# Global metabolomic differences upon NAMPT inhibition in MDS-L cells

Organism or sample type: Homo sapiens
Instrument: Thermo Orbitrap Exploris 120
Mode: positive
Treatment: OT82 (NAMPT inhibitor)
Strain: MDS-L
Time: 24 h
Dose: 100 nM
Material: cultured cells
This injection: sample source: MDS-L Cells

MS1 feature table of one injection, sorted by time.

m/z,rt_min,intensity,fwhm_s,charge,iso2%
169.058,0.67,3.3e5,2,-,-
842.446,0.67,3.2e5,2,-,-
844.443,0.67,3.2e5,2,-,-
510.621,0.67,3.1e5,1,-,-
416.733,0.67,3.1e5,6,-,-
334.748,0.67,3.1e5,2,-,-
706.526,0.67,3.0e5,2,-,-
738.461,0.67,3.0e5,1,-,-
864.429,0.67,3.0e5,1,-,-
750.507,0.67,3.0e5,2,-,-
528.656,0.67,2.9e5,2,-,-
378.777,0.67,2.9e5,7,-,-
728.479,0.67,2.9e5,1,-,-
670.520,0.67,2.8e5,1,-,-
452.662,0.67,2.8e5,1,-,-
320.771,0.67,2.8e5,2,-,-
788.434,0.67,2.8e5,1,-,-
694.546,0.67,2.8e5,2,-,-
678.505,0.67,2.8e5,1,-,-
794.423,0.67,2.7e5,1,-,-
636.588,0.67,2.7e5,2,-,-
708.523,0.67,2.6e5,2,-,-
650.565,0.67,2.6e5,2,-,-
746.514,0.67,2.5e5,2,-,-
846.440,0.67,2.5e5,2,-,-
534.647,0.67,2.5e5,2,-,-
742.456,0.67,2.4e5,1,-,-
592.606,0.67,2.4e5,2,-,-
496.644,0.67,2.4e5,1,-,-
574.682,0.67,2.3e5,8,-,-
554.602,0.67,2.2e5,1,-,-
686.558,0.67,2.1e5,2,-,-
802.412,0.67,2.1e5,1,-,-
868.422,0.67,2.1e5,2,-,-
900.357,0.67,2.1e5,1,-,-
202.856,0.67,2.0e5,2,-,-
394.703,0.67,2.0e5,1,-,-
462.645,0.67,1.9e5,1,-,-
860.417,0.67,1.8e5,1,-,-
628.536,0.67,1.8e5,1,-,-
660.535,0.67,1.7e5,1,-,-
586.615,0.67,1.7e5,1,-,-
714.579,0.67,1.7e5,7,-,-
764.484,0.67,1.7e5,1,-,-
784.488,0.67,1.7e5,1,-,-
288.769,0.67,1.7e5,2,-,-
788.479,0.67,1.7e5,2,-,-
476.689,0.67,1.7e5,6,-,-
840.402,0.67,1.6e5,1,-,-
840.449,0.67,1.6e5,3,-,-
710.520,0.67,1.6e5,1,-,-
406.683,0.67,1.6e5,1,-,-
762.487,0.67,1.5e5,1,-,-
896.362,0.67,1.4e5,1,-,-
924.385,0.67,1.4e5,1,-,-
522.601,0.67,1.3e5,1,-,-
848.436,0.67,1.3e5,1,-,-
286.771,0.67,1.1e5,1,-,-
744.517,0.67,1.0e5,1,-,-
862.432,0.67,1.0e5,1,-,-
192.024,0.68,4.7e5,1,-,-
748.510,0.68,3.8e5,2,-,-
214.006,0.68,3.8e5,1,-,-
656.620,0.68,2.9e5,8,-,-
704.529,0.68,2.8e5,1,-,-
271.965,0.68,2.6e5,1,-,-
191.040,0.68,2.6e5,2,-,-
866.426,0.68,2.6e5,1,-,-
358.774,0.68,2.4e5,5,-,-
120.066,0.68,2.0e5,1,-,-
716.576,0.68,2.0e5,6,-,-
578.629,0.68,2.0e5,2,-,-
752.505,0.68,1.6e5,1,-,-
766.482,0.68,1.6e5,1,-,-
644.573,0.68,1.3e5,1,-,-
686.494,0.68,1.3e5,1,-,-
718.573,0.68,1.1e5,5,-,-
712.583,0.68,1.1e5,1,-,-
284.841,0.68,4.7e5,8,-,-
600.658,0.68,2.4e5,7,-,-
596.664,0.68,2.2e5,7,-,-
90.055,0.68,1.8e5,2,-,-
904.446,0.68,8.8e4,6,-,-
696.544,0.68,8.3e4,1,-,-
114.066,0.69,4.1e5,1,-,-
323.012,0.69,1.3e5,2,-,-
906.444,0.69,1.1e5,6,-,-
348.070,0.69,4.6e5,1,-,-
176.066,0.69,4.5e5,1,-,-
516.724,0.69,4.3e5,6,-,-
493.996,0.69,4.2e5,1,-,-
198.087,0.69,3.8e5,1,-,-
176.055,0.69,3.7e5,1,-,-
231.972,0.69,3.5e5,1,-,-
158.154,0.69,3.1e5,4,-,-
450.032,0.69,3.1e5,1,-,-
445.636,0.69,3.1e5,1,-,-
152.071,0.69,2.7e5,1,-,-
441.788,0.69,2.5e5,1,-,-
602.703,0.69,1.4e5,2,-,-
300.816,0.69,1.3e5,6,-,-
482.744,0.70,4.8e5,5,-,-
232.154,0.70,4.5e5,1,-,-
148.043,0.70,4.0e5,1,-,-
598.661,0.70,3.9e5,7,-,-
422.788,0.70,3.7e5,4,-,-
438.780,0.70,3.7e5,6,-,-
268.894,0.70,3.6e5,2,-,-
358.821,0.70,3.5e5,4,-,-
472.014,0.70,3.3e5,1,-,-
159.031,0.70,2.8e5,1,-,-
275.110,0.70,2.5e5,1,-,-
416.780,0.70,2.2e5,4,-,-
306.871,0.70,2.1e5,2,-,-
542.700,0.70,1.9e5,4,-,-
123.055,0.70,1.9e5,3,-,-
182.902,0.70,1.5e5,7,-,-
498.736,0.70,1.3e5,4,-,-
660.614,0.70,1.1e5,4,-,-
594.651,0.70,1.0e5,3,-,-
305.157,0.70,4.2e5,2,-,-
203.008,0.70,4.2e5,1,-,-
240.925,0.70,4.0e5,2,-,-
364.829,0.70,3.7e5,3,-,-
300.863,0.70,3.7e5,2,-,-
240.860,0.70,3.6e5,6,-,-
576.679,0.70,3.4e5,7,-,-
124.938,0.70,2.9e5,4,-,-
424.785,0.70,2.6e5,4,-,-
502.825,0.70,2.5e5,2,-,-
200.907,0.70,2.5e5,6,-,-
220.118,0.70,2.5e5,2,-,-
166.934,0.70,2.4e5,6,-,-
520.718,0.70,2.2e5,6,-,-
231.084,0.70,2.2e5,1,-,-
542.747,0.70,2.0e5,2,-,-
244.896,0.70,1.9e5,3,-,-
578.724,0.70,1.9e5,4,-,-
276.836,0.70,1.9e5,6,-,-
498.783,0.70,1.8e5,2,-,-
464.803,0.70,1.8e5,2,-,-
398.840,0.70,1.7e5,2,-,-
484.741,0.70,1.7e5,4,-,-
418.777,0.70,1.6e5,3,-,-
634.638,0.70,1.6e5,7,-,-
534.695,0.70,1.5e5,4,-,-
242.100,0.70,1.5e5,1,-,-
270.891,0.70,1.5e5,4,-,-
522.762,0.70,1.5e5,3,-,-
600.706,0.70,1.4e5,3,-,-
360.819,0.70,1.4e5,4,-,-
440.825,0.70,1.3e5,2,-,-
440.777,0.70,1.3e5,3,-,-
144.066,0.70,1.2e5,5,-,-
614.635,0.70,1.2e5,5,-,-
544.744,0.70,1.2e5,2,-,-
420.822,0.70,1.1e5,2,-,-
556.677,0.70,1.0e5,3,-,-
532.698,0.70,1.0e5,4,-,-
662.659,0.70,1.0e5,2,-,-
334.795,0.70,9.6e4,6,-,-
283.019,0.70,9.6e4,3,-,-
480.747,0.71,4.7e5,5,-,-
278.881,0.71,4.5e5,3,-,-
462.807,0.71,3.6e5,2,-,-
436.783,0.71,3.6e5,4,-,-
540.703,0.71,3.4e5,6,-,-
140.011,0.71,2.9e5,3,-,-
520.765,0.71,2.7e5,3,-,-
336.840,0.71,2.4e5,3,-,-
462.759,0.71,2.3e5,4,-,-
380.821,0.71,1.9e5,3,-,-
476.736,0.71,1.8e5,3,-,-
484.789,0.71,1.7e5,2,-,-
404.800,0.71,1.4e5,3,-,-
718.621,0.71,1.2e5,4,-,-
116.995,0.71,1.2e5,2,-,-
662.706,0.71,1.1e5,1,-,-
174.128,0.71,1.0e5,66,-,-
366.827,0.71,1.0e5,3,-,-
558.739,0.71,8.2e4,2,-,-
390.757,0.71,8.1e4,5,-,-
360.884,0.71,7.5e4,1,-,-
518.721,0.71,4.3e5,7,-,-
496.739,0.71,2.5e5,5,-,-
578.676,0.71,2.4e5,7,-,-
378.824,0.71,1.9e5,5,-,-
580.721,0.71,1.7e5,3,-,-
660.662,0.71,1.7e5,3,-,-
474.739,0.71,1.5e5,4,-,-
498.718,0.71,1.5e5,5,-,-
658.664,0.71,1.3e5,2,-,-
638.680,0.71,1.3e5,2,-,-
441.189,0.71,9.9e4,2,-,-
202.904,0.71,9.7e4,5,-,-
650.612,0.71,6.2e4,4,-,-
538.706,0.71,2.4e5,5,-,-
658.617,0.71,2.3e5,7,-,-
74.096,0.71,2.0e5,10,-,-
672.594,0.71,1.1e5,2,-,-
